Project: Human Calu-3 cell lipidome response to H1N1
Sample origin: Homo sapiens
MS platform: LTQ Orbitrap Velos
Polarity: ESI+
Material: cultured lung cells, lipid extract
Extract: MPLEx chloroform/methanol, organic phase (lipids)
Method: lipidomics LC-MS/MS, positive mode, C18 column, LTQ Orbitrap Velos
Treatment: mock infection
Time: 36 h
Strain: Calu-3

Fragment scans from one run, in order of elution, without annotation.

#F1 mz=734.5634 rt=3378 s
strong (>30%): 266.284 184.073
medium (5-30%): 292.299
weak (<5%): 294.314 185.077

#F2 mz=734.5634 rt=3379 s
strong (>30%): 610.559 609.631
medium (5-30%): 632.356 570.455 506.973 294.275 292.296 198.104

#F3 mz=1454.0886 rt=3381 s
strong (>30%): 184.073
medium (5-30%): 1297.891 1297.498
weak (<5%): 1268.852 1070.080 1056.303 788.565 781.688 560.340 524.783 464.826 408.014 399.694 334.413 140.060 131.971 125.000 107.068

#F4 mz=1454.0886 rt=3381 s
strong (>30%): 1443.598 752.558 747.693 746.734 734.884 733.840 721.682 720.729
medium (5-30%): 1393.962 844.708 760.653 748.794 735.768 732.753 722.664 708.809 707.584 706.732

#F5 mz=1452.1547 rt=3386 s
strong (>30%): 746.743 732.622 720.665 706.560
medium (5-30%): 1393.244 1015.981 972.541 930.659 929.789 903.814 791.898 760.499 749.665 747.663 734.649 707.691
weak (<5%): 390.402 387.176

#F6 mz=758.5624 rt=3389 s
strong (>30%): 617.600 294.310 184.040
medium (5-30%): 699.545
weak (<5%): 634.708 618.361 295.316

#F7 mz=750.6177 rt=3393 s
strong (>30%): 186.078 185.077 184.073
medium (5-30%): 187.081 125.000
weak (<5%): 127.004 104.107

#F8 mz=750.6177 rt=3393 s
strong (>30%): 707.564 186.011 184.961 183.994
medium (5-30%): 732.767 653.468 609.681 390.266 364.291 187.148
weak (<5%): 722.061 718.690 689.983 587.425 412.180 392.412 387.331 188.110

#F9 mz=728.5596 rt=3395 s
strong (>30%): 390.266
medium (5-30%): 710.589 339.338

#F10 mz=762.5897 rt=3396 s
strong (>30%): 199.119 198.135 184.024
medium (5-30%): 719.714 639.692 638.690 524.577 480.330 368.445 294.212 185.011
weak (<5%): 578.727 447.401 186.162

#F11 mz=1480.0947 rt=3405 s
strong (>30%): 760.769 747.730 746.656 734.737 720.678
medium (5-30%): 1335.001 1259.381 943.763 930.541 918.725 917.844 761.840 749.554 748.905 735.746 733.781 732.781 721.655

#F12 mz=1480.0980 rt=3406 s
strong (>30%): 1480.098 1421.135 760.552 748.703 746.746 734.734
medium (5-30%): 1305.941 944.017 903.659 884.482 774.614 752.638 747.789 733.788 732.754 720.536 517.191 392.240

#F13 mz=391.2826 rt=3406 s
strong (>30%): 391.280 293.303
medium (5-30%): 292.300
weak (<5%): 95.086

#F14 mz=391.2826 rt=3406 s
strong (>30%): 294.203 293.286
medium (5-30%): 295.017
weak (<5%): 292.260 233.166

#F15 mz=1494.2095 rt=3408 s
strong (>30%): 747.627 746.631
medium (5-30%): 1434.202 930.719 929.724 773.631 772.732 761.676 760.662 748.674
weak (<5%): 1435.167 762.623 721.625 720.638

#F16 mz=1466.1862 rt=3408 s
strong (>30%): 746.608 720.661
medium (5-30%): 1407.226 929.688 903.758 760.632 747.553 734.652
weak (<5%): 748.712 721.618 719.662 718.595

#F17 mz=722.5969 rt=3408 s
strong (>30%): 184.073
medium (5-30%): 186.078 185.077
weak (<5%): 125.000

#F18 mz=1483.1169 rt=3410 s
strong (>30%): 184.073
medium (5-30%): 1297.874 186.078 185.077
weak (<5%): 1280.354 1246.169 1193.849 1013.203 984.170 926.217 821.417 700.905 671.095 346.341 341.928 167.810 125.001 99.892

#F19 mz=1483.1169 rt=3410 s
strong (>30%): 762.580 761.748 761.104 749.801 748.782 747.714 746.723 736.576 735.601 734.645 722.710 721.615 720.677
medium (5-30%): 1423.155 776.494 752.614 750.706 737.592

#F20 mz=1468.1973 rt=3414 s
strong (>30%): 747.677 746.736 721.621 720.700
medium (5-30%): 1409.324 929.825 904.803 903.720 762.785 761.704 760.728 748.648 735.668 734.678 722.684
weak (<5%): 1408.378 930.809 832.849

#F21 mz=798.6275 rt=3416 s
strong (>30%): 184.018
medium (5-30%): 739.618 185.098
weak (<5%): 768.219 756.677 755.616 675.769 657.631 656.870 629.458 613.881 414.224 262.222 186.094

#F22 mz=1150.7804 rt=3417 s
strong (>30%): 991.745 882.733 870.261 869.307 856.691 777.876 765.455 747.854 563.625
medium (5-30%): 1022.759 1012.350 992.568 990.725 791.019 766.499 746.752 565.043 492.333

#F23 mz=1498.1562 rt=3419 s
strong (>30%): 1125.671 750.683 749.742
medium (5-30%): 1019.047 934.699 906.976 774.893 764.698 752.361 748.681 721.964 464.356
weak (<5%): 670.049

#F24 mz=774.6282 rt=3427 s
strong (>30%): 731.558 185.016 184.031
medium (5-30%): 633.681 186.027
weak (<5%): 651.633 414.381

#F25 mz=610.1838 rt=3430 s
strong (>30%): 355.070 285.010 221.084
medium (5-30%): 418.995 415.037 400.984 344.977 299.062 281.051 266.999 239.095 149.045
weak (<5%): 326.966 268.978 225.043 167.055

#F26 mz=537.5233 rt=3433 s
strong (>30%): 297.280 281.248 225.236
medium (5-30%): 263.287 239.247 221.221 168.942 151.131 141.080 137.027
weak (<5%): 509.454 282.048 184.090 113.037

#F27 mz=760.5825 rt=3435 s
strong (>30%): 294.345
medium (5-30%): 636.640 564.696 448.356 320.293 184.122
weak (<5%): 717.565 606.576 496.273 450.447 430.686 402.232 295.286 257.062 185.131

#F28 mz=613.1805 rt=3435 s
strong (>30%): 358.067 357.067 356.070 355.070 287.007 222.084 221.084 149.045
medium (5-30%): 403.982 301.058 300.062 299.061 288.007 286.009 285.009 283.048 239.095 223.080

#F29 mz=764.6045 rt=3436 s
strong (>30%): 584.681 264.241
medium (5-30%): 602.592 586.468 184.139
weak (<5%): 732.236 708.489 572.510 380.725 322.369 294.364 265.236 185.136

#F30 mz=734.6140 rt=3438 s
strong (>30%): 555.516 184.005
medium (5-30%): 537.655 313.372

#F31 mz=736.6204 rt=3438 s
strong (>30%): 185.124 184.014
medium (5-30%): 612.638 590.659 557.657 556.620 555.629 538.552 295.314 186.090
weak (<5%): 539.696 484.463 439.394 313.338 294.308

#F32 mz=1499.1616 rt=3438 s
strong (>30%): 772.701
medium (5-30%): 1020.893 798.838 797.599 796.641 779.716 770.678 754.610 748.853 747.669 746.803 729.751 656.581 655.812 631.592 630.699 629.614 606.606

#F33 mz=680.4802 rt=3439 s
strong (>30%): 663.554
medium (5-30%): 662.420 645.312 631.612 539.751 391.039 375.284 323.334 297.257 179.214
weak (<5%): 636.691 619.451 601.466 564.406 406.743 311.318

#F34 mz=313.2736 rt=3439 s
strong (>30%): 257.250 239.208
medium (5-30%): 165.161 137.110 125.126 123.161 111.130 95.084
weak (<5%): 258.298 240.162 201.205 139.166 67.082

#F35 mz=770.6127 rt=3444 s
strong (>30%): 711.563 184.079
medium (5-30%): 710.687 629.668 530.469 508.429 502.480
weak (<5%): 712.349 488.597

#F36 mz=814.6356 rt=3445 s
strong (>30%): 183.979
medium (5-30%): 808.866 796.817 755.655 504.552
weak (<5%): 786.605 673.826 522.497

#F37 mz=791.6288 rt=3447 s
strong (>30%): 185.077 184.073
medium (5-30%): 186.077
weak (<5%): 187.081 125.000

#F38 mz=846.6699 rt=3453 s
strong (>30%): 787.645 705.581
medium (5-30%): 828.618 791.332 748.646 661.703 659.693 464.326 184.035
weak (<5%): 818.771 804.450 723.760 653.610 605.463 552.324 537.436 526.227 504.657

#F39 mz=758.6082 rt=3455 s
strong (>30%): 184.118
medium (5-30%): 660.680 613.542 518.476 494.480 294.909
weak (<5%): 504.431

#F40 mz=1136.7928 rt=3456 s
strong (>30%): 1118.777 843.196
medium (5-30%): 1120.062 1016.726 990.716 974.845 778.246 721.590 720.907 649.921 608.464 499.145 421.257
weak (<5%): 417.899

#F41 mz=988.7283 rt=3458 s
strong (>30%): 985.608 969.807 927.989 887.038 618.442 351.308
medium (5-30%): 956.695 944.875 790.675 688.345 615.720 389.763

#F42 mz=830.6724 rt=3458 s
strong (>30%): 771.696 625.713 491.433 490.305 489.323 291.162
medium (5-30%): 471.280

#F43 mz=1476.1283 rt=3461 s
strong (>30%): 747.649 746.780 730.748 607.672 606.620 605.579
medium (5-30%): 970.885 843.389 772.678 758.679 748.610 732.769 729.686 728.730 718.747 589.428 392.409 390.236

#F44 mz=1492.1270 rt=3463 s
strong (>30%): 746.690 605.651
medium (5-30%): 929.817 786.596 772.652 760.703 758.724 746.012 744.584 734.640 720.670
weak (<5%): 1446.838 1433.210 955.683 903.751 747.599 719.709 718.714

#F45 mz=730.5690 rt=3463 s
strong (>30%): 589.555 338.276 184.073
medium (5-30%): 393.298 392.291 367.311 366.307 365.305 341.297 340.292 339.283 337.274
weak (<5%): 730.577 551.569 539.997 394.297 391.285 95.086

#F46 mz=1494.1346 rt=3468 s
strong (>30%): 748.607 747.668 746.664 607.589 606.591 605.589
medium (5-30%): 930.719 774.763 773.663 772.655 761.653 760.678 721.623 720.615
weak (<5%): 1434.151 956.849 929.788 734.756

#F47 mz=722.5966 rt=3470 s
strong (>30%): 184.073
medium (5-30%): 186.077 185.077
weak (<5%): 125.000

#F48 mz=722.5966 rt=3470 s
strong (>30%): 599.660 598.690 403.348 401.278
medium (5-30%): 679.596 678.608 668.656 577.666 539.644 199.129 185.097 184.035

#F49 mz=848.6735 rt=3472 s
strong (>30%): 790.401 184.005
medium (5-30%): 788.448 666.382 640.319 566.189 542.731

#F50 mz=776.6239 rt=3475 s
strong (>30%): 184.073
medium (5-30%): 187.081 186.077 185.077 120.967
weak (<5%): 164.009 125.000

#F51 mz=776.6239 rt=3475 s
strong (>30%): 733.570 591.678 392.340 184.018
medium (5-30%): 776.618 758.737 678.547 653.756 649.486 635.804 635.167 633.718 577.612 565.818 385.366 186.035 185.068
weak (<5%): 186.944

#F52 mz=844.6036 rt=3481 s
strong (>30%): 785.678
medium (5-30%): 827.749 801.595 727.868 721.796 703.587 558.444 397.254
weak (<5%): 826.547 786.377 659.661 502.225

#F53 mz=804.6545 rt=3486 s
strong (>30%): 786.704 446.342 418.332 413.349 392.383
medium (5-30%): 761.636 745.602 707.079 706.432 681.461 663.650 619.561 411.503 387.315 386.311 359.321 201.080 184.017

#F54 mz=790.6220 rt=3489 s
strong (>30%): 184.051
medium (5-30%): 186.032 185.056
weak (<5%): 605.647 526.472

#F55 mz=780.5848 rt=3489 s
strong (>30%): 745.154 682.593
medium (5-30%): 458.088

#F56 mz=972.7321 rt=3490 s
strong (>30%): 264.270 263.256 262.253 184.073
medium (5-30%): 632.626 630.606 629.607 371.807 300.041 283.016 282.282 281.265 280.262 265.271 251.256 250.253 185.077 139.919

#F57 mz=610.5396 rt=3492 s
strong (>30%): 355.070
medium (5-30%): 415.036 400.983 299.061 285.009 283.263 281.051 239.095 221.084 149.045
weak (<5%): 489.056 418.995 356.070 344.975

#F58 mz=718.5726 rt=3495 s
strong (>30%): 183.965
medium (5-30%): 577.550 478.435 379.308 378.327
weak (<5%): 700.609 393.261 392.380 380.317 365.265 340.281

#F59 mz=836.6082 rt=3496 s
strong (>30%): 653.547 631.565 184.073 146.982
medium (5-30%): 836.613 777.539
weak (<5%): 467.253 293.283 125.000 95.086

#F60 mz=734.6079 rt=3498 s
strong (>30%): 184.048
medium (5-30%): 611.689 589.717 185.078

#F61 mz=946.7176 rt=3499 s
strong (>30%): 934.457 928.846 904.903 884.549 364.110 236.171
medium (5-30%): 930.678 792.395 708.889 554.702 518.550 503.149

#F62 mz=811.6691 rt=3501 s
strong (>30%): 753.648 184.006
medium (5-30%): 794.665 754.516 752.768 738.373 688.784 629.318 520.260 185.064
weak (<5%): 725.668 650.884 632.766 627.691 559.621

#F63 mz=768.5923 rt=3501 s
strong (>30%): 709.514
medium (5-30%): 764.798 762.964 726.449 710.311 644.634 606.858 577.447 348.229 184.208
weak (<5%): 670.629 561.768 341.361

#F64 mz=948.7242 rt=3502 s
strong (>30%): 930.658 837.693 825.548 624.696 605.616 555.214
medium (5-30%): 890.129 888.641 886.370 754.421 663.010 610.562 608.064 589.544 516.465 388.277 319.013 311.223

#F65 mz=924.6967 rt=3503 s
strong (>30%): 905.887 895.987 853.817 845.666 740.574 572.476
medium (5-30%): 906.860 459.107 455.183 416.040 353.860

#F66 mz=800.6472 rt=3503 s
strong (>30%): 757.596 184.051
medium (5-30%): 782.704 741.482 740.649 660.025 608.706 532.386 519.483 414.312 185.017
weak (<5%): 787.489 783.546 759.765 593.699 586.368 538.468 536.276

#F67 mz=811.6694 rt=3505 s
strong (>30%): 752.552
medium (5-30%): 751.687 649.640 631.905 628.763 184.072
weak (<5%): 793.828 687.631 669.830 648.737 523.640 472.834 264.205

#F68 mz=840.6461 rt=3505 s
strong (>30%): 184.047
medium (5-30%): 820.184 781.861 780.649 558.433 506.471
weak (<5%): 822.894 797.563 796.689 784.611 717.618 697.745 653.540 576.531 557.398 516.415 515.375 503.197

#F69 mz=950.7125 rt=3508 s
strong (>30%): 932.652 931.902 921.304 890.504 880.794 667.588 627.532 605.726 473.898
medium (5-30%): 914.650 827.445 768.609 709.867 665.948 621.967 463.227 330.102 310.018

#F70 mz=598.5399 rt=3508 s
strong (>30%): 580.671 563.519 360.410 356.414
medium (5-30%): 443.984 385.211 317.279 284.297 267.330 233.164

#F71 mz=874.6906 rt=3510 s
strong (>30%): 858.700 846.274 841.604 831.374 816.555 814.721 793.701 787.574 633.643 619.701 562.121 518.366 184.056
medium (5-30%): 721.690 713.342 595.649 478.538 464.454

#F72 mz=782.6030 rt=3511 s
strong (>30%): 723.498
medium (5-30%): 764.960 762.549 724.201 620.814 604.435 599.546 526.687
weak (<5%): 776.376 708.935 645.148 458.219 313.104

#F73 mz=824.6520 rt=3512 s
strong (>30%): 183.978
medium (5-30%): 765.572 683.628 641.595 185.976 184.963
weak (<5%): 764.873 682.529

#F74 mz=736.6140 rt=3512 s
strong (>30%): 184.073
medium (5-30%): 294.315 186.077 185.077
weak (<5%): 266.284 146.982 125.000
